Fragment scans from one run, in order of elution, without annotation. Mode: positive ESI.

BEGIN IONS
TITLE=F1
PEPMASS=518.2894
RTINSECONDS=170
89.0606 38
103.0400 9
133.0874 45
175.0974 5
177.1136 18
221.1396 7
503.3064 100
504.3095 15
END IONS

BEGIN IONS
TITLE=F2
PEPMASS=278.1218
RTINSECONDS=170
161.0640 19
177.0612 10
181.0620 11
183.0767 18
189.0419 13
190.1266 10
205.0671 15
207.0430 10
220.1069 11
234.1109 13
249.0658 14
249.1155 14
251.0780 16
278.1215 100
END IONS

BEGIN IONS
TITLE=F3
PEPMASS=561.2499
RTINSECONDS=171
85.0304 4
133.0891 8
163.1309 5
177.1266 5
282.1896 5
283.1764 7
321.1125 6
336.9981 6
352.1888 5
469.7403 5
493.2748 5
503.3118 15
507.1939 5
561.2503 100
END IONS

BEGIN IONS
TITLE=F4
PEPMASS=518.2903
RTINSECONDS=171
87.0440 5
89.0611 41
103.0411 12
133.0869 39
177.1121 25
221.1399 8
503.3058 100
504.3100 15
518.2883 8
END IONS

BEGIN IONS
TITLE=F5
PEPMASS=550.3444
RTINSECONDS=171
89.0620 32
103.0411 91
104.0458 23
131.0714 30
133.0904 100
177.1134 67
235.1170 42
371.2225 29
459.2880 44
495.2438 47
531.2700 22
532.2778 23
548.2827 93
550.3474 80
END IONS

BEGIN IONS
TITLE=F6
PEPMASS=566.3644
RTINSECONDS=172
89.0606 22
133.0867 30
177.1132 13
547.3336 63
548.3361 17
564.3596 100
566.3660 5
END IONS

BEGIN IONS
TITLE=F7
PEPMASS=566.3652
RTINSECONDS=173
89.0606 22
133.0870 28
177.1132 13
221.1390 5
547.3333 67
548.3367 17
549.3409 5
564.3596 100
566.3663 6
END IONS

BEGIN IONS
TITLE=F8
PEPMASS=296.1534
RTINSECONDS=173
89.0584 11
117.0720 6
120.0460 17
155.0683 11
177.0634 6
177.0818 11
205.0936 8
207.0648 7
240.0712 9
251.0045 9
286.1724 10
293.1550 8
294.1456 33
296.1518 100
END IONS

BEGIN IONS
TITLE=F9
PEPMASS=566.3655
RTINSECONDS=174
89.0606 20
133.0870 24
177.1134 12
221.1397 4
547.3326 64
548.3361 16
549.3380 4
564.3593 100
566.3657 6
END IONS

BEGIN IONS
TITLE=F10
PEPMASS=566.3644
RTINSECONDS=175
89.0605 40
133.0868 37
177.1134 15
547.3327 76
548.3369 18
549.3365 5
564.3597 100
566.3640 7
END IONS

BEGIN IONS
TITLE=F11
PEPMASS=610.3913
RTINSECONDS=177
89.0604 16
133.0869 19
177.1138 10
591.3597 41
592.3615 13
608.3856 100
610.3904 8
END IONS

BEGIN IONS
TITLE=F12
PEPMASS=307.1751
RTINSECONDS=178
89.0610 100
121.0930 12
133.0910 14
134.0929 19
144.0792 67
145.0776 12
155.1110 12
158.9290 14
166.0892 60
177.1149 27
180.0969 17
188.0962 13
266.9627 15
301.1817 12
END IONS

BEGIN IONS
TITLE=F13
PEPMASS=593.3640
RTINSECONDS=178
87.0443 8
89.0608 61
131.0714 5
133.0870 69
134.0907 4
175.0960 5
177.1129 42
221.1393 13
265.1648 9
309.1908 7
353.2164 5
547.3331 5
591.3587 100
593.3712 5
END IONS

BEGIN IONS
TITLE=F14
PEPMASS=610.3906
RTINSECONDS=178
89.0605 17
133.0870 18
177.1136 10
591.3590 42
592.3625 12
608.3855 100
610.3911 6
END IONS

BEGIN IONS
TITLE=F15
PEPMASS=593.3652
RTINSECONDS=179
87.0449 7
89.0606 51
131.0717 6
133.0871 71
134.0910 4
175.0962 5
177.1135 46
221.1389 15
265.1667 8
309.1924 5
353.2164 5
547.3303 5
591.3592 100
593.3664 8
END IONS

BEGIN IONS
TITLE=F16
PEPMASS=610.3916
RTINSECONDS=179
89.0606 23
133.0869 24
177.1132 11
591.3582 41
592.3640 13
608.3847 100
610.3909 6
END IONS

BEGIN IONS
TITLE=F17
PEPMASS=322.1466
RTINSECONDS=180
86.0916 10
130.0884 16
152.0703 13
155.0481 10
183.0745 10
189.0419 10
203.0759 18
207.0514 15
277.1057 17
294.1559 10
299.9058 10
300.1160 13
314.1627 10
322.1496 100
END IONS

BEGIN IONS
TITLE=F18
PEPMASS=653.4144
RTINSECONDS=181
87.0458 6
89.0611 46
131.0694 6
133.0869 69
134.0899 4
175.0999 4
177.1135 22
221.1386 5
265.1669 5
635.3840 97
636.3905 25
637.3895 6
653.4164 100
END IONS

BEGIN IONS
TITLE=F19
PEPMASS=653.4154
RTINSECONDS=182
87.0451 5
89.0605 43
133.0870 48
134.0895 4
177.1131 24
221.1387 8
265.1666 5
309.1915 4
635.3856 96
636.3877 30
637.3893 6
653.4148 100
END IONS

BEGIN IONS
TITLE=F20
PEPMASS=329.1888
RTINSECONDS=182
89.0609 100
90.0643 14
107.0734 7
124.0803 9
133.0876 63
134.0914 9
144.0799 34
166.0908 49
173.0788 8
177.1133 37
188.1027 21
210.1193 7
221.1418 13
329.1847 11
END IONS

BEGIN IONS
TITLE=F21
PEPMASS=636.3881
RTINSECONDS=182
87.0452 8
89.0604 92
131.0714 8
133.0871 100
175.0981 10
177.1134 62
178.1161 7
221.1396 28
265.1646 18
309.1938 7
353.2176 9
397.2417 8
591.3663 7
636.3856 50
END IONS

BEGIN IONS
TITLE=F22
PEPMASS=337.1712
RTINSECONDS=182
89.0605 20
133.0870 12
144.0768 9
166.0916 10
174.0738 5
177.1125 13
188.1062 8
207.0558 5
232.1302 5
251.0812 7
277.0958 5
315.1573 12
329.1860 8
337.1706 100
END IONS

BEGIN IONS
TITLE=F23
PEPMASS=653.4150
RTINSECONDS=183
87.0454 6
89.0605 47
133.0869 57
134.0904 4
177.1133 22
221.1389 6
265.1656 5
635.3846 94
636.3888 32
637.3898 7
653.4149 100
END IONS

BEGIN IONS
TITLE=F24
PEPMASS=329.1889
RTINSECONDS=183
87.0486 9
89.0613 100
124.0782 5
133.0866 54
144.0790 51
166.0917 40
175.1000 8
177.1129 27
188.1056 19
210.0974 6
210.1192 16
217.1049 5
221.1357 5
329.1892 9
END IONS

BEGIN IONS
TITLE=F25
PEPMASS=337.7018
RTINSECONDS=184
89.0606 100
133.0851 85
144.0786 40
166.0921 39
175.1026 21
177.1131 23
188.1037 23
210.1211 27
218.0999 32
240.1199 24
251.0793 44
262.1304 23
277.0971 25
307.1787 26
END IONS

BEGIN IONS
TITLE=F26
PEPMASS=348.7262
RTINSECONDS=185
80.0542 12
89.0605 100
102.0672 12
111.0730 16
133.0872 67
134.0880 10
155.1021 29
166.0920 15
177.1132 58
188.1041 10
199.1242 12
221.1424 18
340.2103 10
347.1741 31
END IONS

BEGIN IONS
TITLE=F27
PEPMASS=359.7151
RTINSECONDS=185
89.0606 100
133.0867 69
144.0789 40
166.0915 53
177.1121 32
178.1159 9
188.1045 48
210.1174 33
221.1409 15
232.1312 24
233.0674 9
254.1435 10
340.7168 10
351.2018 41
END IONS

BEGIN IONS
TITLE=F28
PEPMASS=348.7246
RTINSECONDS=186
80.0555 16
87.0457 8
89.0609 100
102.0681 12
124.0807 20
133.0874 96
144.0773 16
146.0963 10
155.1001 23
166.0890 15
177.1146 70
199.1276 9
221.1411 22
340.2141 11
END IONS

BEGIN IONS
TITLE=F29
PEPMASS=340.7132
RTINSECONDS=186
80.0553 19
87.0453 6
89.0606 100
90.0642 4
102.0685 17
124.0830 23
133.0868 91
146.0941 8
155.1006 20
177.1131 39
199.1254 6
221.1353 6
END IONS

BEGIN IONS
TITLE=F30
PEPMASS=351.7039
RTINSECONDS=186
89.0613 100
90.0645 9
133.0868 59
144.0788 63
166.0917 68
167.0930 11
177.1130 38
178.1186 12
188.1056 37
210.1171 18
221.1430 21
232.1327 7
265.1586 7
283.1718 9
END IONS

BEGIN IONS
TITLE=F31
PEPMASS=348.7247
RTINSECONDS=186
80.0548 10
87.0450 11
89.0607 100
102.0681 8
124.0811 14
133.0868 97
144.0793 9
146.0945 13
155.0987 19
177.1132 57
199.1266 17
221.1402 29
340.2107 12
340.7112 9
END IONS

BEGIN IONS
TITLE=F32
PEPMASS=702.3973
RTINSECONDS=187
89.0596 1
699.4499 2
702.3971 100
END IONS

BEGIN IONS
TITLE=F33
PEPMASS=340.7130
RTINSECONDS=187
80.0554 21
89.0607 100
102.0688 17
124.0806 15
133.0870 92
134.0933 5
155.0999 20
168.1105 5
177.1123 59
178.1164 5
199.1242 11
221.1410 8
END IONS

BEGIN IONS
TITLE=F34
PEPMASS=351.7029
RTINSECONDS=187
89.0604 100
107.0724 6
133.0881 34
134.0923 7
144.0775 57
166.0900 55
175.0974 8
177.1128 44
178.1225 5
188.1047 32
210.1115 13
221.1443 8
222.1405 6
265.1712 6
END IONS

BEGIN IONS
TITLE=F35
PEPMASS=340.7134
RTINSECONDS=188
80.0547 16
87.0461 9
89.0602 100
90.0629 8
102.0689 13
107.0676 5
111.0777 5
124.0827 14
133.0868 81
155.0993 21
168.1093 6
177.1115 20
199.1309 6
221.1412 11
END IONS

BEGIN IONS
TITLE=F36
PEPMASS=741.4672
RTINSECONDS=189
87.0444 16
89.0608 92
90.0636 5
131.0704 4
133.0867 80
134.0901 5
177.1129 31
221.1368 6
309.1953 6
723.3646 4
723.4370 56
724.4326 12
725.4519 5
741.4687 100
END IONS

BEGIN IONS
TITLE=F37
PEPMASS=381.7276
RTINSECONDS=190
89.0601 100
133.0871 84
144.0775 29
155.1008 12
166.0920 57
177.1129 51
188.1037 41
210.1194 31
232.1316 22
265.1644 12
359.1864 12
362.2251 13
362.7240 14
373.2124 49
END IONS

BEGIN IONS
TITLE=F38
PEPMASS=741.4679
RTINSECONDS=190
87.0462 14
89.0607 79
90.0640 4
131.0717 9
133.0872 100
175.0980 4
177.1132 39
178.1150 4
309.1953 5
723.4364 45
724.4404 18
725.4472 8
741.4688 95
END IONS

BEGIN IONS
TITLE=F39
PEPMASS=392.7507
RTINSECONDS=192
80.0560 9
87.0450 8
89.0607 100
102.0691 20
103.0393 6
124.0825 8
133.0868 80
155.1006 10
177.1137 42
199.1265 22
221.1396 19
287.1841 7
384.2332 8
391.1955 24
END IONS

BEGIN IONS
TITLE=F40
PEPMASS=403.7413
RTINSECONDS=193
89.0604 92
133.0872 100
144.0781 29
166.0913 59
177.1126 44
188.1056 45
199.1275 15
210.1173 37
221.1418 27
232.1303 21
384.2350 24
384.7357 12
395.2281 41
395.7296 19
END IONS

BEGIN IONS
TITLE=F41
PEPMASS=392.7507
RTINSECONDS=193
89.0610 100
102.0700 13
124.0830 10
133.0871 84
155.1019 16
166.0900 8
177.1135 58
188.1051 11
199.1277 23
210.1166 8
221.1413 30
243.1572 8
265.1637 15
384.2346 12
END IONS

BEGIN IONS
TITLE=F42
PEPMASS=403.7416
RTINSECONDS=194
89.0601 100
103.0413 14
133.0875 88
144.0793 30
155.1022 15
166.0912 26
177.1134 36
188.1024 32
210.1177 35
221.1392 23
232.1308 20
276.1585 13
384.2381 23
395.2279 34
END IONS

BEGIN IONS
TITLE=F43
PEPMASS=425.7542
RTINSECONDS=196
89.0603 95
133.0875 100
144.0788 44
166.0905 46
177.1126 69
188.1052 47
210.1167 47
221.1397 34
232.1288 21
276.1582 14
406.2499 21
414.7634 14
417.2418 73
417.7442 30
END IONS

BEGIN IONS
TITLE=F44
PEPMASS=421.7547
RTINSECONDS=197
80.0559 19
89.0613 100
103.0392 31
133.0874 80
151.0715 14
173.0779 11
177.1121 72
199.1273 23
221.1390 32
243.1597 18
283.1464 11
303.1014 10
406.2523 26
414.7583 9
END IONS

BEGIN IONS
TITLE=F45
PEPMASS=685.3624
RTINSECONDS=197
156.1058 6
159.1177 8
348.9356 6
383.1115 5
425.0728 5
529.0580 5
587.1233 5
609.6275 5
645.1985 6
648.0936 5
682.3973 5
683.3102 5
683.3796 6
685.3618 100
END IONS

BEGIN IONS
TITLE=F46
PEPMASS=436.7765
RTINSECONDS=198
87.0448 11
89.0610 100
124.0836 10
133.0867 94
144.0776 18
155.0999 28
166.0896 12
177.1148 60
199.1287 37
221.1388 44
243.1533 23
265.1654 11
428.2659 15
435.2234 62
END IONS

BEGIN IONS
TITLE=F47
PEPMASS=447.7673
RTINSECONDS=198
89.0607 76
133.0870 100
144.0801 15
166.0896 29
177.1121 38
188.1040 18
210.1188 22
221.1382 26
232.1303 22
254.1476 14
276.1569 12
428.2626 20
439.2535 62
439.7552 28
END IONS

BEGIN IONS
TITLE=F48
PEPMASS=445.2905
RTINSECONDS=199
89.0606 100
133.0869 99
144.0827 17
166.0893 23
177.1122 34
188.1037 46
199.1242 29
221.1382 30
265.1676 13
428.2615 44
436.7770 40
437.2796 27
439.2531 42
443.7356 16
END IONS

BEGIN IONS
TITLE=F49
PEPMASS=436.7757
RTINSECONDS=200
87.0457 16
89.0608 100
102.0689 16
124.0814 13
133.0868 91
155.0977 22
177.1125 47
199.1270 17
210.1173 13
221.1413 35
243.1521 13
265.1658 12
428.2618 12
435.2223 14
END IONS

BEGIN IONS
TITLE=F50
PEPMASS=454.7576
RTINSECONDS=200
89.0597 37
103.0398 60
133.0880 100
147.0661 21
151.0632 22
177.1140 21
188.1078 40
221.1344 20
239.1234 23
265.1706 21
353.2189 19
446.2421 49
446.7469 22
453.2070 21
END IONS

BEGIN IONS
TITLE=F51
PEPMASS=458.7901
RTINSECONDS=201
89.0603 100
124.0821 13
133.0869 84
134.0919 22
155.0998 18
166.0910 23
175.0972 12
177.1138 72
188.1042 12
199.1309 21
210.1179 14
221.1383 39
450.2800 24
457.2351 70
END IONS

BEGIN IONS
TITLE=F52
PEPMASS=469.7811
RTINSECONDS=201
89.0609 72
133.0876 100
166.0921 24
177.1134 38
188.1025 18
210.1169 22
221.1393 15
232.1306 25
243.1532 17
265.1667 15
450.2822 21
458.7935 18
461.2650 43
461.7665 18
END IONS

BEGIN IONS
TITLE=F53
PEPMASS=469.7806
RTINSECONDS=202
89.0605 100
133.0870 87
144.0778 18
166.0901 25
177.1132 41
188.1038 23
199.1266 15
210.1164 26
221.1407 30
243.1570 17
254.1426 15
458.7887 32
461.2655 39
461.7708 19
END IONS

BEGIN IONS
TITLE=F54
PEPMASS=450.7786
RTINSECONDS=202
80.0549 12
87.0463 11
89.0603 100
90.0624 8
131.0736 9
133.0871 89
146.0940 8
155.1001 28
168.1089 10
177.1135 66
199.1275 23
221.1388 19
243.1509 13
265.1698 9
END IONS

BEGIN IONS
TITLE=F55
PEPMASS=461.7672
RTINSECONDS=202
80.0583 8
89.0613 100
90.0636 8
133.0872 96
144.0815 13
155.0994 15
166.0916 16
177.1155 23
188.1051 19
199.1267 13
210.1179 9
221.1385 21
232.1312 10
243.1536 9
END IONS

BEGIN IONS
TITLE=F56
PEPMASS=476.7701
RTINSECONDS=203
89.0609 97
103.0394 74
103.0745 41
131.0728 24
133.0872 100
155.1012 31
177.1118 51
217.1081 33
221.1435 46
276.1564 24
466.2876 36
468.2566 50
468.7639 25
476.7709 44
END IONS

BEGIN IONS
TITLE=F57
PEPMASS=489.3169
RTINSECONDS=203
89.0607 69
133.0870 100
144.0781 20
166.0901 22
177.1131 58
188.1041 19
221.1403 29
232.1326 38
254.1450 15
265.1646 16
276.1588 17
480.8048 49
483.2833 32
483.7826 17
END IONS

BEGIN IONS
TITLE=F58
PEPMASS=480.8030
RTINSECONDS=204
80.0565 15
89.0606 83
117.0955 15
131.0735 11
133.0869 100
144.0816 14
155.1008 25
166.0914 26
177.1128 64
199.1261 36
221.1401 32
243.1518 16
265.1658 19
479.2509 51
END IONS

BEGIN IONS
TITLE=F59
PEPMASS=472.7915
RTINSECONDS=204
80.0542 12
87.0454 9
89.0603 100
90.0636 8
102.0661 6
124.0812 10
133.0874 92
146.0951 9
155.0990 27
164.1063 11
177.1134 47
199.1250 13
221.1434 21
243.1521 8
END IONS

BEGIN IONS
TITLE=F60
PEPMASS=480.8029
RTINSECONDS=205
87.0466 11
89.0610 58
131.0736 9
133.0865 100
134.0910 18
144.0771 11
155.0994 20
166.0883 11
177.1128 63
199.1280 12
221.1385 19
243.1496 11
472.7931 11
479.2444 24
END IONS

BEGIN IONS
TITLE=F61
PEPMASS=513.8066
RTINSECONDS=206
89.0603 77
133.0868 100
144.0779 26
166.0901 30
177.1138 66
188.1057 22
210.1157 25
232.1294 31
494.3080 21
502.8174 38
503.3148 34
505.2939 79
505.7904 36
513.8035 61
END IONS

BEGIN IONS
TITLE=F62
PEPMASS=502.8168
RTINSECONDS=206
87.0439 25
89.0606 100
133.0868 93
134.0926 14
144.0787 11
155.0989 18
166.0921 13
177.1137 67
188.1047 17
199.1276 25
210.1171 16
221.1396 34
232.1223 13
501.2616 45
END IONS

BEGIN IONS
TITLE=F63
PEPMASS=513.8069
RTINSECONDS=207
89.0606 89
133.0869 100
144.0789 33
166.0913 31
177.1132 66
188.1051 49
210.1166 40
221.1398 31
232.1319 38
502.8152 31
503.3183 33
505.2967 82
505.7994 44
513.8068 58
END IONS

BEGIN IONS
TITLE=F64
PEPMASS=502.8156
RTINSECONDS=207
87.0454 14
89.0602 68
133.0874 100
134.0890 14
155.0992 13
177.1119 48
188.1047 14
199.1267 26
221.1404 29
265.1593 9
309.1909 9
317.7048 9
353.2280 12
501.2603 21
END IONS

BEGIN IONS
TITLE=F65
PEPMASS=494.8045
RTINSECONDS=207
80.0562 11
89.0608 82
102.0689 15
131.0703 18
133.0875 100
134.0905 7
155.0994 23
177.1132 43
199.1260 17
221.1388 24
232.1369 14
243.1508 10
287.1716 7
491.7838 10
END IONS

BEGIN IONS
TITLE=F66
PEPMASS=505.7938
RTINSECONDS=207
80.0557 12
89.0608 100
102.0682 18
133.0861 81
155.1041 14
166.0917 21
177.1143 91
188.1064 35
199.1246 20
210.1158 15
221.1409 68
243.1503 21
254.1453 30
298.1704 15
END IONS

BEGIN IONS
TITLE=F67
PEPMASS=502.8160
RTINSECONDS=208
87.0451 12
89.0607 100
103.0401 20
124.0817 15
133.0873 100
134.0917 15
175.0986 15
177.1140 70
199.1285 24
210.1179 17
219.1253 11
221.1394 26
243.1543 13
353.2208 11
END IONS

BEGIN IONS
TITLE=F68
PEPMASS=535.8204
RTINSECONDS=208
89.0603 100
133.0869 86
166.0934 26
177.1133 47
188.1062 53
210.1189 33
221.1389 46
232.1319 31
254.1493 19
524.8311 44
525.3414 20
527.3123 49
527.8112 31
535.8220 34
END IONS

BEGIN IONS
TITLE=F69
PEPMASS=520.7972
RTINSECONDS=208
87.0476 25
89.0607 90
103.0389 38
131.0721 41
133.0868 100
177.1158 54
195.0940 55
210.1149 52
265.1663 38
283.1468 25
512.2795 78
512.7891 55
518.3180 32
520.8019 86
END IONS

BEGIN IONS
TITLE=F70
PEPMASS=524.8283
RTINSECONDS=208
89.0613 100
133.0867 82
134.0933 14
144.0809 16
166.0954 16
177.1140 90
188.1053 13
221.1411 34
232.1322 15
243.1557 33
254.1462 17
516.8140 12
523.2781 71
524.8221 19
END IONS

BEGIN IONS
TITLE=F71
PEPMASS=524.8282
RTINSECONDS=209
89.0598 50
124.0812 15
133.0873 100
144.0794 24
155.0993 15
166.0910 28
177.1134 60
188.1011 18
199.1229 19
221.1396 35
232.1323 16
243.1516 19
516.3171 15
523.2749 22
END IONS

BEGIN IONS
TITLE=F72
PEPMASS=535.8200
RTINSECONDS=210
89.0607 100
133.0876 67
144.0761 14
166.0904 13
177.1119 40
188.1084 26
210.1195 20
221.1404 17
276.1592 20
524.8290 27
525.3364 14
527.3094 44
527.8040 16
535.8221 27
END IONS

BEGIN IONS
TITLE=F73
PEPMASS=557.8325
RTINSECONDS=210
89.0606 100
133.0871 83
166.0916 39
177.1129 34
188.1048 25
221.1393 36
538.3296 24
546.8469 42
547.3433 31
549.3239 95
549.8220 28
550.3245 29
555.3590 28
557.8307 67
END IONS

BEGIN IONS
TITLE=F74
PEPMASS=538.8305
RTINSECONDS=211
80.0550 8
87.0449 11
89.0608 70
102.0692 9
124.0809 16
133.0869 100
155.0997 13
175.0990 11
177.1133 50
190.1281 7
199.1276 20
221.1404 16
243.1553 10
265.1701 10
END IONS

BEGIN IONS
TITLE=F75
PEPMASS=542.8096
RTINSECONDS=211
89.0612 100
103.0396 66
131.0695 19
133.0891 77
146.0906 21
177.1132 61
195.0927 22
199.1303 24
221.1410 70
222.1503 19
531.8280 30
532.3254 24
534.3007 39
539.2852 24
END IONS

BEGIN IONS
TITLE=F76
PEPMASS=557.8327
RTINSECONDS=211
89.0606 65
133.0875 100
177.1141 44
188.1045 17
210.1197 20
221.1397 26
232.1315 29
546.8433 37
547.3427 23
549.3171 55
549.8214 39
550.3243 19
555.3583 23
557.8318 72
END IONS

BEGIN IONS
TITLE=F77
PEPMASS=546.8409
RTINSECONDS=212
87.0441 29
89.0610 85
102.0701 13
103.0399 11
133.0868 100
155.1005 16
166.0921 14
177.1138 47
199.1284 35
210.1178 13
221.1420 32
243.1544 13
545.2573 12
546.8459 12
END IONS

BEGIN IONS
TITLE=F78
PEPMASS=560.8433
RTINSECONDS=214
87.0456 11
89.0600 89
102.0676 13
103.0400 16
124.0826 10
133.0869 100
155.1057 31
175.0975 20
177.1137 79
199.1268 12
221.1416 42
243.1522 26
287.1815 11
558.3168 10
END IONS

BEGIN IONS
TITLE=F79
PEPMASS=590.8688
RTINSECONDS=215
87.0443 18
89.0609 98
133.0876 100
166.0923 27
177.1128 51
188.1039 12
199.1282 16
221.1378 15
243.1494 15
276.1560 12
309.1932 10
582.8586 13
589.3171 65
590.8750 22
END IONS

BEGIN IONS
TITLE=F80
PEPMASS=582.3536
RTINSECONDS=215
87.0449 10
89.0604 52
102.0693 12
124.0799 9
131.0718 9
133.0869 100
155.0999 15
168.1114 12
177.1136 48
199.1275 22
221.1387 51
243.1535 9
571.3310 10
580.3467 14
END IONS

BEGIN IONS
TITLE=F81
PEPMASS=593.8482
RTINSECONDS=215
87.0462 19
89.0607 88
124.0813 9
133.0879 100
166.0902 21
177.1135 65
188.1062 12
199.1259 12
210.1147 20
221.1381 32
232.1309 9
243.1537 12
298.1674 10
591.3660 12
END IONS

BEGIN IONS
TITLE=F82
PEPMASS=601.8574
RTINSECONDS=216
89.0604 54
133.0873 82
177.1119 26
210.1164 13
221.1396 17
232.1327 13
254.1434 13
590.8750 21
591.3696 22
593.3445 43
593.8453 24
599.3826 28
599.8900 18
601.8575 100
END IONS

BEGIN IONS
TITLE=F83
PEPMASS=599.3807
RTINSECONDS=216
89.0610 100
117.0908 17
124.0830 16
133.0872 93
144.0776 27
177.1131 88
221.1393 23
276.1596 24
590.8743 59
591.3726 25
593.3380 29
593.8492 23
597.8372 16
599.3813 75
END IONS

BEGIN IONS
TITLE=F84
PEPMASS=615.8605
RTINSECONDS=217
87.0456 17
89.0606 81
102.0688 15
133.0862 100
177.1142 60
188.1033 22
199.1291 18
210.1168 19
221.1410 45
243.1535 12
254.1463 13
265.1621 17
612.8817 16
613.3942 14
END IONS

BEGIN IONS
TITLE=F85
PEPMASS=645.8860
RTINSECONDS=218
87.0445 7
89.0608 39
133.0867 40
166.0912 11
177.1125 25
221.1369 9
232.1319 8
634.8977 44
635.3916 24
637.3682 37
637.8782 20
643.4095 36
643.9125 30
645.8861 100
END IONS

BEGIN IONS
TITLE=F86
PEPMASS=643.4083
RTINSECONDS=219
80.0563 14
89.0612 75
131.0701 19
133.0871 100
146.0951 15
177.1118 27
210.1233 16
221.1400 26
254.1498 15
634.8922 54
635.3958 43
635.9151 16
637.3640 27
643.4088 67
END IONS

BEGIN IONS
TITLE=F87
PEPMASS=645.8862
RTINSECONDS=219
89.0615 52
133.0883 68
177.1126 51
221.1432 13
232.1316 15
254.1423 9
634.8938 53
635.4042 20
635.8932 12
637.3721 28
637.8759 29
643.4116 45
643.9117 39
645.8831 100
END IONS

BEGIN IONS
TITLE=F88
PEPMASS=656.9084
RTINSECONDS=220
87.0443 10
89.0609 55
133.0872 100
177.1113 36
221.1414 22
232.1313 22
239.1524 8
254.1499 8
276.1580 11
295.6977 11
298.1692 9
653.3770 17
655.3560 59
656.8996 25
END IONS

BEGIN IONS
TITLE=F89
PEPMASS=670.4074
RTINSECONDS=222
87.0468 16
89.0596 64
117.0926 20
131.0726 12
133.0871 100
175.0948 18
177.1109 33
180.2241 13
221.1367 26
243.1537 36
659.3737 15
667.9027 41
668.3986 44
668.9006 17
END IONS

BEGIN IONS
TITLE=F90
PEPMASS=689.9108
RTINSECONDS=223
87.0453 17
89.0614 100
133.0879 69
155.0962 19
177.1131 60
178.1170 16
199.1281 21
221.1411 20
243.1584 19
679.4241 20
681.3970 22
687.4348 31
687.9424 42
689.9102 99
END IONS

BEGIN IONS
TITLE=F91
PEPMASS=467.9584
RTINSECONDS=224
89.0610 81
102.0673 14
124.0838 40
133.0870 100
144.0765 16
146.0951 26
166.0903 19
177.1138 60
181.0930 10
188.1026 17
215.1313 76
243.1505 20
435.2532 15
453.2669 14
END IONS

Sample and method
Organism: Homo sapiens
MS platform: maXis
Study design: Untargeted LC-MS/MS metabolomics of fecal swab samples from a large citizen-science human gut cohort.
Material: feces
Clinical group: healthy
Extract: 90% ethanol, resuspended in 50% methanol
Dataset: AmericanGut3K dataset
Tags: Fecal
Repository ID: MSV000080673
